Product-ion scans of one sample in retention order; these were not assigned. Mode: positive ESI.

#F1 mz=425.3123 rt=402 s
253.2103:27 290.2004:32 299.2024:51 299.7061:24 309.1731:35 327.1837:100 345.1957:30 416.3044:53 416.8064:33 425.3107:76

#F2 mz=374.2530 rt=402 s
105.0735:4 124.0215:3 129.0753:4 143.0836:3 152.0547:5 171.1245:3 237.1297:3 335.2005:4 342.2279:4 374.2505:100

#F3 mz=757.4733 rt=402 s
161.1360:6 253.2180:8 278.7968:6 327.1818:7 434.7738:6 444.2801:6 487.7510:6 579.3943:7 754.5328:7 757.4699:100

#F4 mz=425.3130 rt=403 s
235.2045:54 253.2150:31 290.1992:43 299.2072:58 309.1743:58 315.1810:34 327.1859:100 345.1942:34 416.3045:74 425.3089:86

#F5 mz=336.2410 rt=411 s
199.1309:21 267.1722:26 271.1701:24 289.1793:100 290.1812:29 293.2133:37 299.1948:21 327.1789:27 327.2312:20 336.2385:67

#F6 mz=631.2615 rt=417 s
317.2066:39 318.2164:9 339.2498:100 340.2536:28 359.2193:8 361.2318:14 485.8030:7 490.1612:7 509.2527:14 551.2702:8

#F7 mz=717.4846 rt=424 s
309.1689:21 327.1807:48 339.2513:20 345.1949:18 397.2185:12 399.2224:11 401.2209:100 402.2238:28 403.2238:11 419.2313:20

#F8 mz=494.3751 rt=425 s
196.1214:14 309.1697:11 309.7330:12 318.2274:20 327.1821:17 327.2374:20 328.2292:13 336.2420:100 336.7454:50 337.2490:16

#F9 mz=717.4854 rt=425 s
309.1713:20 327.1831:38 339.2489:26 345.1960:14 399.2380:15 401.2186:100 402.2264:13 403.2313:15 419.2269:27 717.4786:17

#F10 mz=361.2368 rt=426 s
163.0744:15 213.1601:6 281.1625:6 282.2006:6 353.2704:6 359.2216:14 361.2350:100

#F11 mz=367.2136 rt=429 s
222.1097:8 255.1196:7 282.1075:9 349.2184:8 365.1342:100 365.1944:16 365.2938:10 367.2120:17

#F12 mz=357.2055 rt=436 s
103.0556:8 105.0335:15 115.0321:9 153.0872:8 163.0773:8 262.1309:8 275.1993:13 287.2446:14 304.2334:8 357.2054:100

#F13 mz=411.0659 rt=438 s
117.0699:26 140.0532:31 153.0457:44 181.0402:23 189.0222:34 191.0204:22 252.9939:77 254.9902:100 409.0639:49 411.0636:67

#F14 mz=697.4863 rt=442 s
357.2061:9 361.2343:100 362.2374:27 363.2446:9 373.1488:5 405.2272:4 419.1988:6 658.4131:4 667.4543:5 697.4818:16

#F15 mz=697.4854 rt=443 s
164.1134:5 260.1736:5 275.1997:4 361.2345:100 362.2394:33 385.2219:5 580.7208:5 607.2521:5 667.4693:5 697.4777:28

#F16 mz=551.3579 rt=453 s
171.0646:12 227.2327:8 421.3557:8 427.8347:8 465.1740:10 521.2499:19 522.2607:10 524.2805:9 526.6483:8 551.3533:100

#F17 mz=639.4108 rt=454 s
185.0799:2 319.2232:3 361.2342:15 362.2428:4 365.1904:2 375.2043:2 553.3030:3 599.3822:2 636.4528:3 639.4052:100

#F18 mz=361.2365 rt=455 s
117.0677:8 135.9800:5 158.1383:6 164.0549:6 171.0638:6 182.1266:5 234.1409:6 261.1049:6 263.1588:5 361.2351:100

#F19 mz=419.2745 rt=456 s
121.0998:7 142.0599:8 171.1153:7 178.1282:7 200.1140:12 279.1390:8 343.1875:7 366.6732:7 399.1739:7 419.2773:100

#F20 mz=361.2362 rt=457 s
135.0423:12 153.0527:9 171.0619:8 181.0900:13 254.2950:9 280.1732:8 283.1866:13 301.1420:13 359.2181:9 361.2361:100

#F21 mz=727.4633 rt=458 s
173.2251:3 247.1989:3 361.2318:3 365.1908:4 385.2350:5 413.2642:2 535.7330:2 723.5126:4 725.4347:3 727.4598:100

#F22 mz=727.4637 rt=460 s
213.1720:2 326.2118:2 361.2402:2 385.2482:3 387.2290:2 421.2403:2 544.1581:2 723.5047:3 725.2823:2 727.4596:100

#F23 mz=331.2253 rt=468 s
105.0710:8 133.0944:5 240.2681:8 241.2703:7 283.2012:5 289.1525:10 298.0907:7 306.1555:7 331.2232:100

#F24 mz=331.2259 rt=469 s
109.0974:5 119.0825:5 133.0997:5 185.1259:6 269.1646:5 289.1473:8 328.6783:5 329.1436:6 329.2356:4 331.2249:100

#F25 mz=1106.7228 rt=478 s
311.2727:3 452.3250:4 626.5067:5 1106.7200:100

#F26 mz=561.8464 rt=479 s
197.0108:6 261.1404:7 265.0566:7 293.1725:100 294.1730:20 384.7362:8 389.2472:13 443.1298:5 483.2945:7 561.8442:26

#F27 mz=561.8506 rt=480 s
132.0844:4 168.0990:5 181.0493:4 182.0542:5 187.0715:3 293.1723:100 294.1762:26 295.1319:3 295.1867:5 561.8438:19

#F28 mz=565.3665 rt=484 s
293.1718:100 294.1827:13 549.2720:11 561.8470:54 562.3463:41 562.8452:16 563.3533:12 563.4096:13 563.8336:13 565.3668:34

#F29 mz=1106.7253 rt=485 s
362.0835:1 409.2840:1 450.3046:1 562.1096:1 676.4636:1 677.4749:1 1085.7434:2 1086.7399:2 1087.7399:2 1106.7194:100

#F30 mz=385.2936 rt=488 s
117.0685:4 161.0984:5 171.8823:5 197.0869:5 291.1305:5 326.2341:5 368.3282:4 383.2175:10 385.2918:100

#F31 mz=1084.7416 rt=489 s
156.1016:38 281.1866:23 283.2015:20 338.2377:19 409.2801:35 563.3781:32 578.3910:16 676.4634:37 677.4681:17 1084.7351:100

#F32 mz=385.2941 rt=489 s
206.0770:4 211.0776:4 383.2252:3 383.3153:3 385.2926:100

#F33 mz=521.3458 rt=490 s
187.1583:9 201.1280:10 333.3298:9 381.1962:11 385.7507:8 518.2972:9 518.4041:9 519.3301:10 519.3651:10 521.3440:100

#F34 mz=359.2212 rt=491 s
105.0674:5 106.0849:4 131.0849:6 227.1043:4 323.7020:4 326.3301:4 340.3526:5 357.2110:4 357.3197:7 359.2181:100

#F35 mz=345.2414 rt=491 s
106.0832:15 131.9242:7 135.1232:7 159.0771:6 199.1473:9 213.1573:7 324.2425:7 343.2215:7 343.2711:9 345.2412:100

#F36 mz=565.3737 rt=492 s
293.1803:9 297.2401:6 421.2405:12 435.2514:6 479.2444:6 480.2452:7 494.2641:11 495.2652:8 561.8472:9 565.3679:100

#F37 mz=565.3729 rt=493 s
207.0775:4 330.1674:5 421.2357:6 479.2528:6 487.6759:4 494.2604:6 550.3920:4 562.3406:5 563.3727:5 565.3705:100

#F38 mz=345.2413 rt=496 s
119.0840:7 120.0835:6 146.1064:8 216.9870:7 302.7757:7 320.2370:8 331.2166:7 343.2210:9 343.2722:13 345.2391:100

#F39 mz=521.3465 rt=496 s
136.0774:5 293.1716:5 306.7337:5 331.7428:6 358.2260:5 381.1853:8 495.2332:8 519.3141:7 519.3539:8 521.3430:100

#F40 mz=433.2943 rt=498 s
111.0392:3 163.1290:4 165.1295:3 211.1210:4 287.2346:4 413.3124:3 431.2731:3 431.3280:4 431.7839:4 433.2914:100

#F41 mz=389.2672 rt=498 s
182.0621:4 306.1476:4 385.9657:5 387.2472:11 389.2630:100

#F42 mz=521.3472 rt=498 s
102.0646:4 105.0682:4 112.0484:5 155.0720:4 177.0565:8 184.0992:4 207.1160:4 277.1852:4 519.3690:6 521.3441:100

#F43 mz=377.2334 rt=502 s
104.9987:8 250.8528:6 264.1195:7 315.1675:6 356.3153:8 374.2432:6 374.3217:8 375.2467:11 375.3377:7 377.2309:100

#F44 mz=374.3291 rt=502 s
185.0801:32 268.3054:41 269.3017:37 277.1814:60 278.1785:40 295.1928:33 315.1557:37 323.2186:47 356.3174:100 374.3286:43

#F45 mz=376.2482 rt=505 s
91.0887:4 131.1076:4 148.0672:4 155.1077:4 165.1247:5 268.3159:6 356.3141:4 374.2301:20 374.3504:7 376.2454:100

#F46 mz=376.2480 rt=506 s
136.1116:2 139.8615:3 153.0083:3 155.1065:3 182.1122:2 189.1605:3 215.0457:3 374.2267:6 374.3641:7 376.2451:100

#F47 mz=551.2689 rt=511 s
67.9953:7 137.1326:9 373.7483:7 462.3599:6 463.2135:10 523.2711:10 533.2554:13 534.2575:14 548.3240:13 551.2639:100

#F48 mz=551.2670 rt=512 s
249.1268:7 461.2336:11 490.2446:7 519.2372:7 523.2638:13 533.2530:7 534.2617:7 549.3303:9 549.3838:7 551.2667:100

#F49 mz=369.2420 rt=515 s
136.1129:15 164.1054:10 182.1153:43 200.1297:23 242.1388:9 293.2075:10 312.2451:9 344.1639:11 346.1668:10 369.2408:100

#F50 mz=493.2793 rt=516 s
179.0662:13 275.2043:20 285.1732:25 303.1801:24 380.3060:17 380.8023:13 433.2567:15 491.2878:15 491.3229:12 493.2781:100

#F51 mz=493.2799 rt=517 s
229.2156:8 267.1628:12 285.1769:14 303.1847:21 304.1857:10 371.3012:23 380.3041:17 474.3466:10 490.3101:16 493.2771:100

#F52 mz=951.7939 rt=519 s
267.1627:28 285.1723:70 303.1837:100 495.3721:78 513.3830:65 514.3852:18 723.5772:68 724.5811:31 741.5907:29 742.5890:30

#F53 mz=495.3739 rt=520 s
267.1617:47 285.1711:52 286.1797:23 303.1845:84 304.1874:22 321.1941:27 371.3000:36 380.3045:27 380.8047:25 493.2767:100

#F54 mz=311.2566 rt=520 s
193.1913:10 229.2153:11 266.2035:15 266.7045:11 267.1621:13 275.2007:27 285.1729:20 303.1829:24 309.2059:13 311.2546:100

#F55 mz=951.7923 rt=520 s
267.1620:45 285.1730:71 303.1839:100 321.1946:34 495.3727:60 496.3719:28 513.3810:51 514.3898:27 723.5788:62 724.5789:32

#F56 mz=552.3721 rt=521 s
269.0995:51 275.2035:58 328.2369:50 461.2313:100 463.2091:81 469.3418:52 505.2503:43 523.2729:78 529.3561:94 549.3095:50

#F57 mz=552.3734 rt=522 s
303.2302:66 319.1629:57 435.2471:56 449.2253:60 463.2127:67 464.2145:66 505.2590:100 523.2744:67 533.2576:69 550.3303:86

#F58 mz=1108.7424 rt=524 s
120.0798:8 283.2073:10 549.4860:5 746.4484:8 1106.6256:7 1108.7284:100

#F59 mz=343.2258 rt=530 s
105.0677:14 107.0816:9 119.9055:6 133.1040:10 211.0689:6 300.7578:6 302.2148:6 341.1741:7 341.2719:7 343.2235:100

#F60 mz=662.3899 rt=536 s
317.1748:20 335.1887:13 343.2242:100 344.2286:19 430.2183:13 490.2420:16 603.3740:14 659.3907:12 660.3823:18 662.3874:43

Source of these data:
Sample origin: Cyanobacteria
MS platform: maXis
Preparation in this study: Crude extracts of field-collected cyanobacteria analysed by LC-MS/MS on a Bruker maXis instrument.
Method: maXis LC-MS/MS
Material: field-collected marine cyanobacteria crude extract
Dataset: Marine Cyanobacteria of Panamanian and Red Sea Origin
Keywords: cyanobacteria
Accession: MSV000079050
